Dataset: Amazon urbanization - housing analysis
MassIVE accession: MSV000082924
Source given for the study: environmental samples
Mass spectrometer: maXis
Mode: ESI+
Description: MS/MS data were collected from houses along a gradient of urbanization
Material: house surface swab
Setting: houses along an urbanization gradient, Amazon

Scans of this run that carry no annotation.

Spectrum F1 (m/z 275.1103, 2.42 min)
129.0367 279
137.0641 322
142.0830 360
153.0933 371
171.0467 300
186.1229 289
205.0910 366
235.1711 420
255.1224 415
259.0783 300
259.1583 322
260.1289 360
271.9048 306
275.1087 999

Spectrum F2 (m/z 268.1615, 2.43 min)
97.0952 424
133.1084 517
149.0941 474
151.0375 833
152.0605 438
157.0988 474
158.1135 453
183.0707 510
186.0225 438
191.1055 460
207.0860 467
249.1035 467
249.1448 740
268.1587 999

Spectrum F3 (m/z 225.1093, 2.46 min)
95.0459 302
97.0659 185
119.0831 232
121.1018 201
127.1131 187
159.9713 204
165.0908 224
181.0850 230
192.0163 199
206.0716 207
207.1032 448
207.1385 227
212.0585 190
225.1101 999

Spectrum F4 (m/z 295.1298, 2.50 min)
95.0860 999
99.0814 462
109.0302 441
125.1327 427
135.0813 427
150.0755 524
177.1584 641
180.1017 655
181.0990 496
182.0844 469
223.0911 620
231.0915 503
239.0650 889
277.1225 441

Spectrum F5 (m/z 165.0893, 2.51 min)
93.0691 272
107.0856 306
109.0302 344
109.0612 268
119.0484 325
123.0784 258
128.0449 315
141.0541 564
147.0813 258
147.1198 387
149.1135 320
151.0406 726
154.0329 392
165.0905 999

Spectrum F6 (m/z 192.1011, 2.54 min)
93.0671 106
112.0420 127
113.1157 174
147.1177 118
149.9473 105
149.9663 196
151.9526 150
153.0598 103
167.9784 272
168.9794 164
173.0964 108
174.0576 108
175.0584 111
192.1021 999

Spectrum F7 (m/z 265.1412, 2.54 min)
107.0876 281
126.0684 241
135.0836 269
145.1037 309
184.9962 309
189.0553 313
198.0715 253
231.1156 293
236.1079 253
249.1111 790
249.1403 253
258.0935 325
263.1193 257
265.1427 999

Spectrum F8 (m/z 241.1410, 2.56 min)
127.1108 409
137.1060 574
140.0712 388
154.0576 409
156.0653 351
158.9974 340
172.1640 340
177.1426 409
187.0217 399
221.0517 414
222.1574 388
223.1731 436
225.1497 356
241.1431 999

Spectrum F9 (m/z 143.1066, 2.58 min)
84.9571 228
95.0841 315
97.0658 286
97.1008 368
99.0759 321
107.0835 210
115.0736 228
125.0964 871
125.9903 339
126.0975 269
127.0749 321
139.9771 350
140.0218 421
143.1095 999

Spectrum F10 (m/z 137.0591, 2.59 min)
79.0177 171
85.9992 54
106.9539 62
109.1015 247
120.0439 131
122.0374 189
123.0775 222
137.0594 999

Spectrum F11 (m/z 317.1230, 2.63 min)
167.0717 727
178.0618 639
183.0635 520
184.0699 603
185.0833 491
194.0583 981
195.0611 526
197.0834 976
209.0812 976
227.0906 999
261.1247 887
263.0880 544
299.1168 757
299.1535 579

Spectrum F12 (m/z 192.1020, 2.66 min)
91.0756 66
107.0835 68
110.0664 66
130.0662 71
138.0994 67
140.0241 78
146.9583 68
147.1222 68
155.0016 74
158.9996 67
160.0557 127
167.9760 97
175.1136 86
192.1014 999

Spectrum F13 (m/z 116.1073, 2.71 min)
115.0943 127
116.0481 115
116.0691 127
116.1068 999

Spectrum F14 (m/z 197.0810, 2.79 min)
94.0960 132
120.0548 124
123.0435 207
125.0616 281
135.0789 187
140.0477 589
151.0378 880
155.0719 350
163.0764 129
174.1022 127
179.0697 258
181.0567 134
181.0854 129
197.0832 999

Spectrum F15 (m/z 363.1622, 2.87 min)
147.0450 244
151.0437 247
162.0668 277
163.0865 247
167.0711 368
168.0764 381
177.1120 417
191.0724 270
193.0782 250
234.1203 277
249.1152 238
286.1363 234
311.1310 273
363.1630 999

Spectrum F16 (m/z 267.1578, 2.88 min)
159.0824 158
170.0708 80
187.0743 200
188.0780 78
193.0914 81
204.0764 93
209.1169 87
221.1172 94
231.1361 81
237.1183 88
249.1133 999
250.1151 136
251.1327 79
267.1573 850

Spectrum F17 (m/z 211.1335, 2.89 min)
94.0729 425
111.0773 432
112.0904 466
124.0940 439
135.0797 439
137.0944 432
137.1408 540
147.0450 452
163.0752 418
169.1217 574
175.1093 540
183.1488 425
201.0793 452
211.1362 999

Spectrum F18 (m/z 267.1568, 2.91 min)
99.0442 107
105.0327 103
140.9926 70
155.0437 72
159.0794 136
178.1202 72
187.0742 224
189.0935 162
208.1486 73
219.1551 71
249.1127 726
249.1488 98
250.1770 83
267.1558 999

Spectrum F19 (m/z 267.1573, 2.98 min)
105.0330 58
159.0820 93
161.1061 134
187.0737 80
189.0875 104
191.0669 59
203.0730 77
204.0780 70
219.1024 101
231.1023 83
249.1122 999
250.1142 75
251.1212 61
267.1582 714

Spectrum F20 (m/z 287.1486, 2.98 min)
107.0485 437
109.0364 315
163.0746 625
167.0726 756
181.0854 481
188.0724 351
195.1031 999
205.0254 324
213.1130 783
239.1233 320
269.1494 405
269.2199 329
271.1577 428
285.1384 315

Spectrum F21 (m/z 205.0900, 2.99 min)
123.0803 470
131.9754 312
142.0948 285
149.0237 276
149.1013 280
155.0511 353
169.1217 511
182.0713 335
183.0775 276
186.0902 294
187.1303 276
189.0498 294
203.0688 384
205.0908 999

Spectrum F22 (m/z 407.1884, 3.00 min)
124.0374 75
166.0550 47
167.0702 60
203.0801 46
227.1283 52
235.1039 54
239.0982 44
249.1150 149
275.1201 48
320.1072 68
334.1163 48
349.1846 240
379.1340 45
407.1895 999

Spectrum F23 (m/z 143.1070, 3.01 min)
83.0864 325
84.9589 158
97.0968 397
98.0712 306
107.0814 48
113.9630 244
120.9626 225
125.0981 999
125.9479 172
126.1028 268
129.0411 268
143.1046 588

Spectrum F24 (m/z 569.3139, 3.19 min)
167.0687 40
181.0495 161
220.0676 30
233.0817 32
249.1120 94
267.1548 42
307.1119 61
325.1089 23
325.1605 25
327.0788 25
387.1424 30
389.1526 23
567.2908 24
569.3143 999

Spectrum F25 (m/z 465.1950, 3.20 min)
89.0606 190
153.1279 292
158.9971 224
181.0484 378
195.0751 236
226.1378 177
259.1326 179
267.1602 609
297.1046 184
307.1154 272
377.1256 236
407.1894 331
462.3032 199
465.1931 999

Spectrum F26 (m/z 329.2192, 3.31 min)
116.0705 61
141.0885 68
149.0609 68
155.1074 235
158.0925 78
165.1279 60
167.0879 62
175.1172 201
211.0764 65
237.0881 76
287.1262 93
293.2103 124
311.1301 80
329.2180 999

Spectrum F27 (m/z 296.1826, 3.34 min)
89.0597 999
102.0662 442
124.0792 434
133.0665 208
133.0857 755
134.0896 208
146.0933 300
155.0999 444
168.1079 273
177.1121 611
219.1376 220
253.0901 205
261.1343 215
279.1377 442

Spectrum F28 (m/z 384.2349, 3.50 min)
89.0590 615
102.0662 254
133.0853 796
134.0897 251
146.0944 316
155.0990 448
156.1397 220
177.1110 912
178.1159 308
183.1487 513
184.1499 225
199.1253 755
205.1316 999
221.1388 342

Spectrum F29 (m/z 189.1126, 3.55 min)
83.0856 226
97.0983 276
99.0816 999
107.0830 200
110.0676 190
125.0965 502
126.0997 289
135.0766 237
143.1069 385
148.0883 195
153.0892 622
171.1029 947
172.1031 258
189.1150 546

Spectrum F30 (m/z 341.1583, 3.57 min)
83.0493 219
111.0797 239
153.0527 276
169.0491 430
170.0558 684
181.0487 999
185.1107 168
263.1225 179
289.1784 350
305.1756 210
311.0907 163
323.1888 212
339.1060 161
341.1594 357
